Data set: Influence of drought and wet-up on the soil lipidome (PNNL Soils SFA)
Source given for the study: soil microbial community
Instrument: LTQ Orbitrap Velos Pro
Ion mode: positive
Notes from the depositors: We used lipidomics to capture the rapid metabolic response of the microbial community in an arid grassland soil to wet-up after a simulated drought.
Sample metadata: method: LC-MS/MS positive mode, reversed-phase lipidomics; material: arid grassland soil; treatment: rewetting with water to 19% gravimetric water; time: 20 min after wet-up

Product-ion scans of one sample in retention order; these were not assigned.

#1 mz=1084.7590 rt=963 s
625.3665 46
643.4064 406
661.3792 999
1066.7389 198
1084.7638 39

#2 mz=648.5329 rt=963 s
250.1080 189
252.1268 65
264.1969 49
296.2459 67
339.2764 44
344.1808 40
377.3700 60
386.2922 43
412.2100 63
421.3452 96
430.3341 74
444.3466 46
456.3275 48
458.4473 59
470.3954 91
478.3977 52
482.3281 48
484.4302 62
498.4394 89
507.4842 78
510.3531 60
512.4811 45
524.4414 78
526.4274 47
536.4144 100
538.4175 85
550.4567 64
552.4048 43
566.5426 58
578.4473 49
591.2287 44
592.3879 508
606.5537 166
630.5313 999
631.5082 72
648.5412 254

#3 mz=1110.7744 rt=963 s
92.8606 44
98.9094 38
107.0334 64
112.0658 43
134.9076 39
153.8855 44
201.1210 48
206.8346 39
270.0163 38
279.2284 34
289.7488 41
293.8081 39
389.0956 46
396.9430 44
397.2417 47
404.3831 49
413.2808 46
422.4022 73
469.8589 50
494.1065 50
519.4153 114
533.0920 44
553.6912 48
604.5030 200
613.0857 39
625.3672 53
643.3884 81
706.4830 42
725.3140 50
953.1717 41
967.4601 53
1110.7593 999

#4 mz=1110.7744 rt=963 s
592.3233 36
625.4360 51
643.4110 473
661.3646 999
662.2179 32
945.7655 54
1092.8074 212

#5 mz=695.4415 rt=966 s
237.1479 36
347.1752 53
471.1918 113
509.2433 80
527.2543 302
535.2958 224
565.3087 55
583.3167 766
591.3584 416
639.3788 999
647.4204 327
653.5781 35
695.4392 363

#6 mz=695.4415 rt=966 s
565.3487 35
583.3470 95
621.4041 83
639.3949 816
640.0520 35
647.4457 999
676.6104 41
677.5691 182

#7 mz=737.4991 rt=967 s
99.1216 439
115.9598 404
131.9747 464
174.1683 493
184.0721 999
277.3146 437
311.8933 369
353.7078 408
355.0785 414
380.3156 518
391.1233 442
404.2922 434
539.0555 425
548.1685 476
614.7307 578
650.8698 429
690.8687 406
724.9891 382

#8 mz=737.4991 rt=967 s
411.4209 52
595.4398 31
596.6142 69
623.4988 44
645.6265 50
647.6190 42
648.7455 38
669.5308 37
679.5645 71
691.6348 67
692.6426 32
700.5089 35
701.6356 126
702.6422 37
705.5912 35
709.7043 36
718.5585 331
719.5923 999
720.6623 73

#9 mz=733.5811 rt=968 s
231.1074 134
344.2457 96
503.4296 162
521.4181 36
602.5332 151
616.4989 53
619.8687 114
620.5271 999
634.4789 370
705.5327 52
714.6819 33
715.6116 152

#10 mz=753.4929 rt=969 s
97.1307 210
117.9559 216
152.8312 218
153.0918 189
159.1118 888
167.8265 223
173.0916 379
184.0730 531
194.1876 211
205.1183 815
231.1691 686
232.1734 282
276.7628 226
342.3010 221
474.3794 668
478.4099 827
514.3718 999
515.3714 324
557.7303 229
576.3651 243
607.5630 291
735.1891 247
735.5959 567

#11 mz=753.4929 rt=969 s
411.4130 52
423.3809 36
441.3480 166
459.3926 66
474.5725 41
475.4709 46
497.4103 35
514.4375 74
515.4574 52
665.3538 41
685.5876 35
693.5949 57
695.5585 93
706.7358 42
707.7379 180
708.5998 570
716.5391 44
717.6570 144
720.5759 31
721.6088 61
725.4056 38
734.6714 306
735.6008 999
736.6972 101

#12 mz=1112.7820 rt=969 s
625.3957 44
626.4393 65
643.3871 256
644.4381 537
645.4147 298
661.4025 542
662.4200 999
663.4290 631
766.7007 34
929.8109 43
947.8915 61
965.8608 30
1076.9235 34
1084.8066 33
1094.7621 619
1095.6871 35

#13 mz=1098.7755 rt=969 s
606.3903 40
625.4905 50
639.5235 43
643.4700 439
657.4246 271
661.4759 999
675.4305 715
766.7805 79
898.8364 81
915.8553 62
933.8105 74
1062.7435 31
1080.9025 451

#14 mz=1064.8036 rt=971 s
278.2190 108
474.5746 31
492.4553 32
587.5948 62
600.7121 33
609.3320 31
615.5825 33
623.3634 79
627.5573 178
635.5764 41
638.4446 43
641.4465 372
828.8857 35
872.3925 41
890.9532 33
910.9825 31
925.8310 56
927.8983 36
928.7127 82
933.8243 44
936.8237 37
970.8127 35
980.5566 63
992.5507 91
996.7596 38
1002.2126 32
1005.8805 48
1006.7953 113
1020.7875 43
1028.9034 126
1029.7045 31
1032.8180 60
1046.8566 999
1047.7115 237
1048.4194 99
1056.1376 30

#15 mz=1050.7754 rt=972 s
558.4474 55
591.5081 43
609.4016 346
627.4135 999
901.7119 34
919.6768 58
1032.7874 243

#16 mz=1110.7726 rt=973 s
592.4564 51
625.3108 46
628.4815 36
629.3956 64
643.3501 435
647.4595 62
661.3907 999
945.7300 49
1052.0109 74
1052.8013 382
1092.6820 228

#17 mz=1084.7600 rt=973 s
578.4253 35
592.4238 39
629.4006 262
643.4206 450
647.3998 581
661.4011 999
662.0938 30
919.8710 65
1048.9160 46
1052.8646 32
1066.8502 476

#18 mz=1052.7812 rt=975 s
559.3748 52
560.3632 34
592.3747 47
593.3958 35
609.3945 178
610.4240 396
611.3966 270
627.4285 471
628.4285 999
629.4050 719
903.7792 51
921.6832 54
1034.7588 421

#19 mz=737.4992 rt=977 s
227.1060 123
255.1416 164
256.2058 34
380.3331 38
411.3055 39
439.4655 34
556.4390 51
557.6013 40
564.4747 42
574.6801 59
575.6292 49
582.5152 780
595.5406 73
596.5225 253
606.6172 36
623.5886 42
624.6042 51
669.5544 36
678.7368 31
679.6660 72
691.6400 34
701.5750 94
702.6122 38
705.6005 38
718.6405 267
719.5731 999
720.5375 110

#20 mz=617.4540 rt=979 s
353.3432 31
409.2789 90
425.2851 59
481.3514 105
493.3111 114
533.4595 41
549.3693 999
550.1094 30
599.4511 207

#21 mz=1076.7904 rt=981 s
558.3873 60
591.3560 44
609.4243 445
627.4026 999
628.0078 33
645.4628 38
927.8287 32
945.7126 59
1058.7253 271

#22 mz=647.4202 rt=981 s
379.2916 31
381.3942 34
423.2037 99
479.2574 484
480.2481 70
535.3019 641
536.3685 85
579.5018 47
591.3854 999
592.3718 35
605.6938 91
611.4899 55
628.6562 140
629.5370 682
630.5309 33

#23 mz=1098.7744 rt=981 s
580.3975 57
629.4531 89
643.4338 291
647.5055 61
657.4337 137
661.4194 999
675.4448 362
967.7470 45
985.7066 154
986.8412 53
1054.9199 101
1055.9102 55
1080.8304 529
1081.8549 55

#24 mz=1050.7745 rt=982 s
558.4528 35
591.5675 33
609.5139 377
627.4443 999
645.4549 41
901.7979 33
919.8195 50
1032.8735 261

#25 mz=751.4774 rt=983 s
647.4673 222
705.4798 999
715.6277 56
719.6666 34
732.7392 135
733.6502 484
734.6523 56

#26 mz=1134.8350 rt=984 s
609.4868 38
627.4150 235
1076.7614 999

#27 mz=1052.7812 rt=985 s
559.5426 63
560.4329 57
591.5983 32
592.5530 30
609.3739 210
610.4443 377
611.4874 287
627.4693 414
628.4536 999
629.4676 828
903.8049 47
921.7773 115
984.4950 30
1016.8329 32
1020.8829 36
1034.7946 815
1035.7360 78

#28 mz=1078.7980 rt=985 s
558.5339 39
559.4058 36
592.5157 42
609.4884 188
610.4691 397
611.4683 258
627.4156 487
628.4677 999
629.4586 624
929.8231 42
947.8966 68
1060.7871 483
1061.6217 31

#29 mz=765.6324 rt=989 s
376.3924 126
435.4293 113
436.4135 265
439.4240 82
481.4346 74
605.5596 999
623.5701 228
647.5691 40
723.6223 258
765.6337 113

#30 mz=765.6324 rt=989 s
605.6226 112
629.6027 225
647.5978 999
648.3521 33
665.6285 633
705.7426 48
723.6756 461
747.5922 528

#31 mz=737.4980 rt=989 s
380.3547 113
439.3609 53
453.3449 53
582.4699 588
595.4946 41
596.5348 152
623.6430 37
669.4067 35
677.6592 36
678.6934 33
679.5048 245
681.3948 47
691.5965 45
700.7693 55
701.6666 140
702.6187 36
705.6154 45
709.6918 39
718.5966 381
719.5595 999
720.4956 102

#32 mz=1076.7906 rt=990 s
558.4918 68
591.4789 53
609.4104 464
627.4331 999
645.4682 34
945.7558 84
1058.8588 232

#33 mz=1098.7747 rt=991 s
592.4457 54
625.4086 44
643.4493 440
657.3685 76
661.4136 999
675.3922 237
933.7885 48
1054.8463 33
1080.8234 215

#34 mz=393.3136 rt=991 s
199.0589 76
211.0646 64
213.1228 30
225.1180 32
227.0846 33
251.1407 84
267.1432 314
268.1186 999
269.1497 314
283.1801 90
291.2589 47
297.2601 52
309.1728 138
323.2305 67
335.2433 256
375.3214 290

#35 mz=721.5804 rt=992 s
245.1710 111
358.2935 85
477.4088 81
590.4827 142
608.5079 999
693.6907 39
703.6240 102

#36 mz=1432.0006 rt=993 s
1431.1750 999
1432.0278 962

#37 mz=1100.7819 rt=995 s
607.4702 52
608.5301 39
626.4922 59
627.4671 34
639.5013 39
640.4199 40
643.4460 198
644.4818 358
645.4211 240
657.4727 169
658.4517 415
659.4456 290
661.4556 435
662.4626 927
663.4522 730
675.4819 436
676.4739 906
677.4496 695
886.6594 33
935.8123 117
953.8837 33
962.7249 49
987.9269 47
1032.7627 68
1056.7833 69
1064.9518 38
1068.7800 37
1082.8457 999

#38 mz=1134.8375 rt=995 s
627.4193 225
1076.7999 999
1116.8770 81

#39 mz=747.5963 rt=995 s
245.1162 102
358.2574 66
503.4175 103
616.4904 155
633.8417 109
634.5325 999
719.5864 41
729.6068 117
747.5888 86

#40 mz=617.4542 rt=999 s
409.2689 88
425.2678 70
481.3283 107
493.3071 131
531.4013 31
533.4220 46
547.5088 31
549.3760 999
599.4675 256
